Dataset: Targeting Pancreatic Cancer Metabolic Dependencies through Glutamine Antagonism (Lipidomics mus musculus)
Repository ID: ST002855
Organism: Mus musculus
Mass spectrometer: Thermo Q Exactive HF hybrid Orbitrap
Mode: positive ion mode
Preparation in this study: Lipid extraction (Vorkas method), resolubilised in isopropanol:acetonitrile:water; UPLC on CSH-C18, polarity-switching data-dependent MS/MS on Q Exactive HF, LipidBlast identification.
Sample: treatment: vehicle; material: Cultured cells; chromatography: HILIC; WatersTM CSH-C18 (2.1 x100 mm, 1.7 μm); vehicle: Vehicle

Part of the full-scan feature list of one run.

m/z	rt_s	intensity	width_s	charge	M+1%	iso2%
387.2865	1156	1.8e4	9	-	-	-
397.2709	1156	1.8e4	7	-	-	-
401.2658	1156	1.8e4	8	-	-	-
386.2661	1156	1.8e4	7	-	-	-
358.2710	1156	1.7e4	9	-	-	-
352.2494	1156	1.7e4	9	-	-	-
389.3020	1156	1.7e4	8	-	-	-
369.2758	1156	1.7e4	9	-	-	-
370.2599	1156	1.7e4	9	-	-	-
383.2551	1156	1.6e4	9	-	-	-
402.2863	1156	1.6e4	9	-	-	-
382.2717	1156	1.6e4	8	-	-	-
372.2503	1156	1.6e4	5	-	-	-
387.2501	1156	1.6e4	8	-	-	-
368.2554	1156	1.6e4	7	-	-	-
401.3023	1156	1.6e4	9	-	-	-
359.2914	1156	1.5e4	8	-	-	-
371.2916	1156	1.5e4	8	-	-	-
404.3019	1156	1.5e4	8	-	-	-
362.2910	1156	1.5e4	8	-	-	-
400.2707	1156	1.5e4	11	-	-	-
448.3646	1156	1.4e4	11	-	-	-
415.2817	1156	1.4e4	8	-	-	-
417.2970	1156	1.4e4	7	-	-	-
372.2867	1156	1.4e4	5	-	-	-
386.2913	1156	1.4e4	5	-	-	-
351.2289	1156	1.4e4	7	-	-	-
398.2662	1156	1.4e4	7	-	-	-
411.2867	1156	1.4e4	7	-	-	-
381.2758	1156	1.4e4	8	-	-	-
429.2976	1156	1.4e4	8	-	-	-
413.3022	1156	1.3e4	7	-	-	-
382.3170	1158	2.6e4	32	-	-	-
519.8708	1159	3.9e4	7	-	-	-
579.9284	1159	1.5e4	8	-	-	-
533.8864	1160	1.0e5	9	1	22	-
364.2703	1160	3.4e4	9	-	-	-
361.2707	1160	3.4e4	9	-	-	-
362.2547	1160	3.4e4	8	-	-	-
360.2392	1160	3.2e4	8	-	-	-
452.8355	1160	3.0e4	20	-	-	-
466.8519	1160	2.9e4	8	-	-	-
352.2705	1160	2.8e4	8	-	-	-
351.2865	1160	2.6e4	7	-	-	-
352.2342	1160	2.5e4	5	-	-	-
376.2705	1160	2.5e4	9	-	-	-
374.2548	1160	2.4e4	9	-	-	-
366.2498	1160	2.4e4	5	-	-	-
366.2860	1160	2.3e4	8	-	-	-
364.2340	1160	2.2e4	8	-	-	-
378.2861	1160	2.1e4	8	-	-	-
376.2343	1160	2.1e4	7	-	-	-
361.2344	1160	2.0e4	9	-	-	-
358.2236	1160	2.0e4	7	-	-	-
380.2653	1160	2.0e4	5	-	-	-
378.2498	1160	1.9e4	9	-	-	-
363.2500	1160	1.9e4	7	-	-	-
531.8913	1160	1.9e4	9	-	-	-
363.2863	1160	1.9e4	8	-	-	-
372.2392	1160	1.9e4	8	-	-	-
377.2657	1160	1.8e4	8	-	-	-
350.2549	1160	1.7e4	8	-	-	-
392.2655	1160	1.7e4	8	-	-	-
390.2498	1160	1.7e4	7	-	-	-
354.2498	1160	1.7e4	5	-	-	-
365.2658	1160	1.7e4	7	-	-	-
375.2501	1160	1.7e4	9	-	-	-
362.2185	1160	1.6e4	7	-	-	-
351.2501	1160	1.6e4	5	-	-	-
394.2811	1160	1.5e4	7	-	-	-
359.2188	1160	1.5e4	11	-	-	-
418.2814	1160	1.5e4	7	-	-	-
380.3016	1160	1.5e4	8	-	-	-
374.2185	1160	1.4e4	7	-	-	-
551.8971	1160	1.4e4	11	-	-	-
408.2969	1160	1.4e4	7	-	-	-
386.2549	1160	1.4e4	9	-	-	-
404.2657	1160	1.4e4	8	-	-	-
407.2767	1160	1.4e4	4	-	-	-
392.3016	1160	1.3e4	9	-	-	-
554.9073	1162	8.8e4	7	1	16	-
523.8651	1162	5.8e4	9	1	16	-
540.8918	1162	3.6e4	7	-	-	-
541.8756	1162	2.3e4	9	-	-	-
416.9117	1163	3.5e4	5	-	-	-
430.9275	1163	3.3e4	5	-	-	-
459.8946	1163	2.1e4	7	-	-	-
402.8960	1163	1.7e4	5	-	-	-
354.9409	1163	1.6e4	8	-	-	-
431.8870	1163	1.6e4	5	-	-	-
420.8684	1163	1.5e4	5	-	-	-
432.8834	1164	1.1e5	12	-	-	-
418.8676	1164	7.8e4	13	-	-	-
377.0211	1164	2.8e4	13	-	-	-
473.9103	1164	2.5e4	7	-	-	-
391.0365	1164	2.0e4	14	-	-	-
578.8136	1166	2.3e4	12	-	-	-
403.8810	1166	2.2e4	13	-	-	-
564.7981	1166	1.5e4	9	-	-	-
592.8292	1167	2.0e4	13	-	-	-
370.9128	1168	6.6e4	15	-	-	-
389.8646	1168	2.9e4	15	-	-	-
404.8513	1168	2.7e4	13	-	-	-
492.8825	1168	1.4e4	16	-	-	-
446.8976	1170	8.1e4	16	-	-	-
460.9124	1170	6.9e4	15	-	-	-
391.8583	1170	6.8e4	13	1	24	21
377.8428	1170	6.0e4	13	-	-	-
374.9704	1170	5.3e4	12	-	-	-
464.8871	1170	4.1e4	12	-	-	-
433.8431	1170	3.9e4	10	-	-	-
447.8949	1170	3.9e4	16	-	-	-
564.7597	1170	3.7e4	8	1	31	-
350.8196	1170	3.1e4	10	-	-	-
388.9496	1170	3.0e4	12	-	-	-
418.8330	1170	2.7e4	13	-	-	-
539.7891	1170	2.6e4	12	-	-	-
461.8743	1170	2.5e4	15	-	-	-
466.8873	1170	2.5e4	10	-	-	-
594.8218	1170	2.5e4	12	-	-	-
438.8714	1170	2.3e4	13	-	-	-
460.8779	1170	2.3e4	12	-	-	-
436.8552	1170	2.2e4	12	-	-	-
592.7910	1170	2.2e4	12	-	-	-
502.8277	1170	1.9e4	12	-	-	-
593.7892	1170	1.9e4	10	-	-	-
564.8117	1170	1.9e4	6	-	-	-
577.8044	1170	1.8e4	8	-	-	-
363.8269	1170	1.8e4	10	-	-	-
379.0145	1170	1.7e4	15	-	-	-
440.8059	1170	1.7e4	10	-	-	-
376.8546	1170	1.6e4	10	-	-	-
406.8086	1170	1.6e4	6	-	-	-
509.7941	1170	1.6e4	13	-	-	-
526.7812	1170	1.5e4	10	-	-	-
680.7324	1170	1.5e4	9	-	-	-
598.7655	1170	1.5e4	10	-	-	-
570.7510	1170	1.5e4	9	-	-	-
440.8358	1170	1.5e4	13	-	-	-
711.7140	1170	1.5e4	6	-	-	-
532.8063	1170	1.5e4	9	-	-	-
668.7164	1170	1.4e4	5	-	-	-
452.8717	1170	1.4e4	12	-	-	-
598.7826	1170	1.4e4	10	-	-	-
442.8485	1170	1.4e4	8	-	-	-
376.9621	1170	1.4e4	10	-	-	-
584.7503	1170	1.4e4	10	-	-	-
498.8444	1170	1.3e4	13	-	-	-
358.8442	1171	1.8e5	10	-	-	-
448.8558	1171	1.8e5	10	1	13	38
434.8764	1171	1.7e5	12	1	9	52
520.7856	1171	1.7e5	9	1	17	35
565.8196	1171	1.5e5	9	1	15	28
434.8401	1171	1.5e5	10	1	12	45
551.8041	1171	1.4e5	9	1	13	30
409.8324	1171	1.4e5	12	1	36	21
420.8609	1171	1.3e5	10	1	11	89
580.7704	1171	1.3e5	10	1	19	40
395.8166	1171	1.3e5	9	-	-	-
478.7385	1171	1.2e5	8	1	15	27
566.7547	1171	1.2e5	8	1	18	35
462.8712	1171	1.2e5	10	1	11	36
437.0560	1171	1.1e5	8	-	-	-
394.8298	1171	1.0e5	9	-	-	-
378.8499	1171	1.0e5	9	-	-	-
492.9182	1171	9.6e4	9	1	19	49
506.9340	1171	9.1e4	8	1	20	35
565.7834	1171	9.0e4	9	1	16	39
551.7677	1171	8.7e4	9	1	17	43
537.7884	1171	8.2e4	10	-	-	-
436.8194	1171	8.2e4	12	1	26	22
478.9026	1171	7.8e4	10	-	-	-
594.7864	1171	7.4e4	10	1	22	47
537.7521	1171	7.4e4	8	-	-	-
356.8972	1171	7.2e4	13	-	-	-
451.0716	1171	7.2e4	8	1	19	-
504.7747	1171	7.1e4	9	-	-	-
579.7989	1171	7.0e4	9	1	26	37
490.7590	1171	6.5e4	9	1	49	-
389.8262	1171	6.4e4	10	-	-	-
363.7900	1171	6.4e4	9	-	-	-
401.8662	1171	6.2e4	12	-	-	-
392.9937	1171	6.1e4	15	-	-	-
464.9230	1171	6.0e4	8	-	-	-
391.9856	1171	5.5e4	9	-	-	-
420.8243	1171	5.5e4	9	-	-	-
520.9496	1171	5.4e4	8	-	-	-
359.9832	1171	5.2e4	8	-	-	-
552.7392	1171	5.0e4	10	1	27	39
406.8814	1171	4.9e4	12	-	-	-
523.7363	1171	4.7e4	9	-	-	-
351.1469	1171	4.7e4	8	-	-	-
550.8326	1171	4.7e4	8	-	-	-
373.9989	1171	4.7e4	9	-	-	-
422.8036	1171	4.6e4	10	-	-	-
518.7904	1171	4.5e4	9	1	53	-
476.8869	1171	4.4e4	10	-	-	-
432.8481	1171	4.3e4	13	-	-	-
505.7730	1171	4.3e4	10	-	-	-
364.8350	1171	4.3e4	9	-	-	-
